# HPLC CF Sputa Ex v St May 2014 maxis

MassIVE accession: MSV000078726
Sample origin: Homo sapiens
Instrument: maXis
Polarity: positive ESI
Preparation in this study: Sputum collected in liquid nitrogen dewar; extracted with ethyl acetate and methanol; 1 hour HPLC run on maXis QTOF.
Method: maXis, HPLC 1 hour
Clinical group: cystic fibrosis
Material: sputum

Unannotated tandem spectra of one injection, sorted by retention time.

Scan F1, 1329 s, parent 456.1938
[129.0686, 28] | [158.9770, 20] | [162.0765, 100] | [180.0880, 19] | [229.1553, 63] | [230.1612, 20] | [275.0391, 80] | [277.0357, 54] | [454.1193, 20] | [456.1894, 33]

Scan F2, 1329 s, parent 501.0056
[133.0868, 58] | [166.0868, 67] | [195.1091, 38] | [306.1671, 42] | [372.2383, 37] | [375.6758, 40] | [393.3136, 38] | [442.2294, 45] | [499.2158, 100] | [499.2536, 47]

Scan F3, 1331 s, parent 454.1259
[129.0744, 33] | [144.0647, 24] | [158.9779, 100] | [160.9737, 50] | [161.9775, 14] | [162.0783, 44] | [162.9780, 16] | [275.0421, 54] | [277.0341, 31] | [279.0386, 18]

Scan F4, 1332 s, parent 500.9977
[120.0754, 71] | [133.0913, 75] | [143.0667, 79] | [166.0877, 95] | [215.1420, 79] | [306.1601, 77] | [313.1660, 100] | [426.2404, 70] | [481.2214, 80] | [499.2168, 94]

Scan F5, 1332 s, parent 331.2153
[129.0801, 20] | [139.0379, 20] | [175.1369, 19] | [202.1116, 19] | [210.1832, 52] | [255.0971, 19] | [285.9005, 20] | [289.1204, 20] | [329.1594, 24] | [331.2127, 100]

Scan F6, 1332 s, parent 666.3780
[129.0989, 45] | [183.1148, 51] | [203.1018, 43] | [229.1579, 54] | [246.0916, 100] | [259.1086, 57] | [359.1754, 72] | [434.0635, 34] | [459.2626, 37] | [472.2627, 37]

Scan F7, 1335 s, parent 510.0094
[133.0914, 39] | [144.0802, 58] | [166.0898, 64] | [201.1292, 59] | [363.6682, 43] | [382.8514, 42] | [384.7875, 40] | [507.2726, 100] | [507.2819, 60] | [508.2863, 67]

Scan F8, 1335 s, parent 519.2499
[47.0770, 26] | [105.8551, 28] | [120.0802, 100] | [195.0823, 35] | [212.1412, 28] | [213.0835, 36] | [226.1279, 27] | [241.0893, 28] | [244.0656, 28] | [281.8804, 28]

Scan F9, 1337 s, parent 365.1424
[159.0840, 59] | [174.0728, 32] | [212.9587, 39] | [307.1361, 35] | [308.0568, 38] | [348.0687, 38] | [361.6915, 35] | [363.1775, 41] | [363.3005, 46] | [365.1375, 100]

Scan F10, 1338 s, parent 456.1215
[144.0697, 14] | [158.9776, 23] | [162.0772, 100] | [163.0826, 17] | [229.1569, 40] | [275.0398, 100] | [276.0457, 16] | [277.0365, 52] | [406.6541, 16] | [454.1216, 15]

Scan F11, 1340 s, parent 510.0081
[120.0789, 72] | [215.1381, 39] | [353.1809, 44] | [356.1429, 46] | [410.8564, 52] | [433.1613, 37] | [468.1692, 39] | [478.2821, 63] | [500.8949, 42] | [507.2995, 100]

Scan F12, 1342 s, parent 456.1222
[158.9767, 11] | [162.0771, 79] | [180.0890, 13] | [229.1556, 22] | [275.0399, 100] | [276.0415, 15] | [277.0358, 62] | [278.0408, 11] | [279.0315, 11] | [436.1080, 13]

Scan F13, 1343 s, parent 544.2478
[159.0914, 67] | [187.0901, 86] | [301.1538, 74] | [385.1494, 56] | [413.1506, 89] | [415.1638, 44] | [480.4818, 89] | [489.4830, 49] | [498.4952, 100] | [541.2365, 67]

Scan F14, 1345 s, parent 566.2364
[187.1432, 60] | [221.1314, 100] | [228.0955, 60] | [249.0445, 71] | [267.0649, 63] | [323.0175, 69] | [341.1677, 72] | [453.1415, 70] | [479.9836, 73] | [489.8133, 83]

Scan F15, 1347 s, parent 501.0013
[69.9660, 56] | [120.0808, 60] | [191.1385, 58] | [281.1161, 100] | [340.1567, 73] | [423.9490, 67] | [436.4407, 73] | [440.7299, 59] | [499.1961, 60] | [499.2554, 77]

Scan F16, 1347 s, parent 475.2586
[120.0885, 37] | [138.0504, 37] | [143.1381, 37] | [183.0933, 36] | [256.1209, 42] | [262.0933, 37] | [332.1549, 37] | [355.1762, 37] | [362.1692, 39] | [475.2567, 100]

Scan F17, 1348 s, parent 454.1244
[129.0706, 29] | [130.0520, 7] | [144.0649, 15] | [158.9771, 100] | [159.9802, 16] | [160.9746, 90] | [162.0761, 33] | [275.0392, 38] | [276.0463, 7] | [277.0360, 18]

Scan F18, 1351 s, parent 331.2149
[131.0052, 29] | [187.0806, 29] | [204.8999, 27] | [214.9247, 31] | [240.0593, 27] | [243.0891, 30] | [259.1175, 26] | [273.1791, 30] | [312.9337, 33] | [331.2103, 100]

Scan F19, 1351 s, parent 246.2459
[120.0777, 59] | [138.9817, 59] | [149.0961, 61] | [163.0382, 67] | [172.0884, 53] | [195.0897, 54] | [197.9272, 63] | [198.0646, 100] | [200.0871, 59] | [202.8614, 57]

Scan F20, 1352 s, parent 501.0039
[158.1123, 82] | [160.0912, 100] | [166.0860, 97] | [201.1196, 71] | [281.1129, 82] | [293.1979, 66] | [393.1125, 65] | [403.6852, 65] | [452.1992, 66] | [498.2100, 60]

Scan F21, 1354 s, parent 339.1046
[120.0816, 47] | [146.0281, 26] | [166.0868, 23] | [206.0654, 46] | [224.9113, 35] | [247.0838, 38] | [278.9038, 27] | [293.0965, 100] | [294.0977, 41] | [337.2498, 25]

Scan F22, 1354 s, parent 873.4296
[158.0473, 42] | [185.1287, 29] | [263.1887, 23] | [273.0681, 33] | [370.0896, 23] | [388.0990, 82] | [473.1806, 64] | [501.1805, 100] | [502.1864, 39] | [572.2167, 76]

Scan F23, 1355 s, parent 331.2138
[157.1040, 31] | [159.1242, 29] | [165.0748, 47] | [166.0791, 33] | [201.0446, 35] | [222.0694, 29] | [231.9405, 31] | [248.1019, 35] | [282.9966, 32] | [331.2096, 100]

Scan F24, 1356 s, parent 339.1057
[163.0772, 90] | [166.0876, 100] | [206.0671, 66] | [228.9372, 62] | [244.0936, 60] | [247.0952, 93] | [301.0684, 70] | [301.1061, 67] | [317.9381, 64] | [335.7158, 62]

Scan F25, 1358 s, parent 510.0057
[150.0520, 34] | [159.0866, 36] | [178.1231, 35] | [181.0864, 37] | [246.7227, 36] | [276.1545, 35] | [303.1834, 37] | [370.1928, 37] | [438.9243, 44] | [507.2774, 100]

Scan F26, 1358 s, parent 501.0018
[173.0512, 61] | [177.1228, 65] | [207.1949, 60] | [215.1333, 100] | [239.2099, 68] | [337.1638, 60] | [425.2151, 59] | [427.1978, 63] | [447.8213, 69] | [488.2613, 63]

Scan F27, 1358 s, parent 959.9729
[129.1005, 65] | [136.0926, 57] | [190.0981, 48] | [215.1362, 100] | [349.1752, 53] | [432.7226, 50] | [442.4891, 50] | [534.7397, 67] | [715.9035, 61] | [957.9863, 75]

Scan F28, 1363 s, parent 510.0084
[165.0832, 63] | [188.1017, 69] | [335.1618, 57] | [353.0906, 55] | [382.2365, 58] | [423.1668, 63] | [435.1920, 78] | [447.6859, 68] | [507.2948, 100] | [508.2278, 77]

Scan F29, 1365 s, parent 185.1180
[116.9384, 86] | [120.9528, 96] | [122.9478, 53] | [134.9443, 53] | [140.9601, 100] | [150.9617, 52] | [156.9587, 51] | [164.9556, 52] | [166.0683, 48] | [176.9889, 48]

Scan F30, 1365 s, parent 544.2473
[130.0623, 41] | [150.9654, 32] | [159.0914, 100] | [160.0953, 40] | [215.1412, 34] | [284.1062, 31] | [301.1552, 75] | [339.1562, 31] | [339.9880, 37] | [433.9403, 33]
